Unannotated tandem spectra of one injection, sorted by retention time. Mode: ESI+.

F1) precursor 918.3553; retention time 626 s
611.8809 / 3.7 | 612.8862 / 25.2 | 613.8912 / 83.9 | 614.8995 / 26.6 | 615.8974 / 2.1
915.4196 / 2.6 | 918.3510 / 100.0

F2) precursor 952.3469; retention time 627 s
59.0606 / 3.9 | 369.0086 / 2.1 | 593.2582 / 4.2 | 621.2930 / 12.9 | 621.3210 / 1.2
845.5233 / 7.1 | 845.5667 / 15.2 | 863.5466 / 2.1 | 875.5870 / 5.0 | 887.6181 / 1.5
893.5656 / 1.5 | 905.6602 / 2.9 | 905.6772 / 3.7 | 935.6760 / 3.7 | 939.2629 / 4.5
952.3439 / 100.0

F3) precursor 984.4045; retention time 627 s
88.1114 / 7.8 | 611.8722 / 0.8 | 918.2830 / 5.1 | 924.2442 / 1.3 | 924.2785 / 2.5
924.3223 / 11.9 | 924.3529 / 1.3 | 926.3071 / 1.9 | 984.4086 / 100.0

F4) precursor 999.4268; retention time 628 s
100.1106 / 3.7 | 613.8614 / 3.0 | 613.8882 / 13.7 | 914.7984 / 7.4 | 917.2781 / 37.6
939.4446 / 3.8 | 999.4138 / 100.0

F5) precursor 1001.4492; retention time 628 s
100.1094 / 4.9 | 102.0938 / 4.9 | 102.1296 / 20.0 | 614.9162 / 9.1 | 916.2376 / 49.9
916.2996 / 3.7 | 919.2841 / 100.0 | 920.6284 / 3.7 | 966.6858 / 22.8

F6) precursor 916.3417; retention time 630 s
610.8741 / 3.6 | 611.8807 / 38.5 | 612.8867 / 35.7 | 613.8926 / 13.7 | 614.8961 / 1.4
916.3421 / 100.0

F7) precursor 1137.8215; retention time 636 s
223.0639 / 2.4 | 266.9956 / 2.6 | 281.0533 / 6.6 | 282.0475 / 1.6 | 297.0827 / 2.3
341.0163 / 5.5 | 342.0220 / 1.6 | 355.0710 / 20.3 | 356.0759 / 4.5 | 371.1009 / 20.3
372.1012 / 5.1 | 429.0877 / 11.8 | 430.0876 / 3.5 | 445.1234 / 12.9 | 446.1194 / 3.9
503.1073 / 5.3 | 519.1360 / 2.6 | 1137.8247 / 100.0

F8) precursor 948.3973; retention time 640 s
610.8716 / 0.5 | 611.8846 / 7.5 | 612.8845 / 8.6 | 613.8961 / 3.6 | 614.9010 / 0.6
642.9202 / 1.4 | 642.9466 / 0.5 | 643.9385 / 19.0 | 644.9391 / 12.7 | 645.9092 / 0.7
645.9514 / 4.6 | 646.9648 / 0.6 | 948.3966 / 100.0

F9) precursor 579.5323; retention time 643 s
301.1420 / 100.0 | 579.5363 / 12.8

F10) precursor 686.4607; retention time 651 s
149.0234 / 30.3 | 167.0312 / 6.3 | 205.0822 / 6.8 | 279.1585 / 32.0 | 391.2851 / 100.0
408.3242 / 2.4 | 431.0975 / 4.9 | 686.4647 / 19.5

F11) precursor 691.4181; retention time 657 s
301.1391 / 33.3 | 413.2659 / 100.0 | 691.4167 / 38.7

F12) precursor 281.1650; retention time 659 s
121.0281 / 4.2 | 122.0310 / 4.6 | 123.0329 / 3.7 | 149.0222 / 59.5 | 150.0261 / 82.2
151.0283 / 100.0 | 205.0842 / 4.2 | 206.0882 / 6.9 | 207.0911 / 19.4 | 281.1644 / 23.4

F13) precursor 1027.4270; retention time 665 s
579.5381 / 3.5 | 607.5696 / 3.2 | 633.9257 / 13.7 | 634.9347 / 86.6 | 635.9387 / 9.5
670.5468 / 2.0 | 759.0131 / 2.1 | 760.0212 / 16.6 | 967.5458 / 2.7 | 997.7781 / 2.2
1027.4318 / 100.0

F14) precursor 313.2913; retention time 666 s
69.0729 / 2.2 | 91.0547 / 71.3 | 105.0279 / 2.7 | 121.0239 / 2.9 | 123.1182 / 2.6
149.0234 / 100.0 | 187.0314 / 2.3 | 205.0862 / 21.2 | 239.0721 / 2.8 | 269.0358 / 4.0
296.1940 / 2.4

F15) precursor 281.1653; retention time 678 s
121.0277 / 3.8 | 122.0326 / 3.7 | 123.0342 / 3.2 | 149.0228 / 53.9 | 150.0262 / 81.4
151.0281 / 100.0 | 205.0845 / 3.7 | 206.0892 / 8.7 | 207.0906 / 17.5 | 281.1656 / 24.2

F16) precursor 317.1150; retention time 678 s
88.1125 / 1.0 | 98.9715 / 0.7 | 128.9509 / 1.4 | 196.9685 / 0.6 | 213.0152 / 0.8
213.9302 / 1.4 | 214.9576 / 1.4 | 230.1076 / 0.9 | 236.2369 / 0.9 | 241.1662 / 0.7
256.9230 / 0.7 | 256.9640 / 11.9 | 257.9669 / 0.8 | 258.2571 / 1.2 | 282.2478 / 0.7
300.1568 / 1.0 | 317.1142 / 100.0

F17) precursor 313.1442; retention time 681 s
65.0397 / 2.9 | 91.0548 / 73.2 | 105.0277 / 4.8 | 121.0295 / 3.0 | 149.0229 / 100.0
205.0860 / 28.8 | 222.1179 / 2.6 | 226.9943 / 3.6 | 239.0682 / 5.6 | 253.2209 / 2.3
263.2382 / 2.1 | 269.0341 / 7.2 | 281.2492 / 2.2 | 296.1962 / 7.6 | 313.1437 / 57.1

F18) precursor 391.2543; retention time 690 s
71.0866 / 2.8 | 113.1322 / 2.5 | 121.0279 / 2.0 | 149.0229 / 100.0 | 167.0334 / 13.0
261.1485 / 2.5 | 279.1589 / 8.3

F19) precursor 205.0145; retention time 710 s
119.9791 / 2.5 | 121.0281 / 6.6 | 122.9404 / 3.2 | 127.9562 / 2.5 | 149.0228 / 100.0
163.9679 / 10.1 | 170.9689 / 3.2 | 186.9906 / 3.2 | 188.0699 / 4.6 | 205.0137 / 14.9

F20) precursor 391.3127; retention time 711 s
71.0867 / 2.8 | 113.1326 / 2.4 | 121.0280 / 2.0 | 149.0230 / 100.0 | 167.0335 / 13.3
261.1479 / 2.6 | 279.1594 / 8.6

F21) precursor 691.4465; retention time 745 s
301.1413 / 31.7 | 413.2664 / 100.0

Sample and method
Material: lipid standards
Method: reversed-phase LC-MS QTOF positive mode
Run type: standard
Project: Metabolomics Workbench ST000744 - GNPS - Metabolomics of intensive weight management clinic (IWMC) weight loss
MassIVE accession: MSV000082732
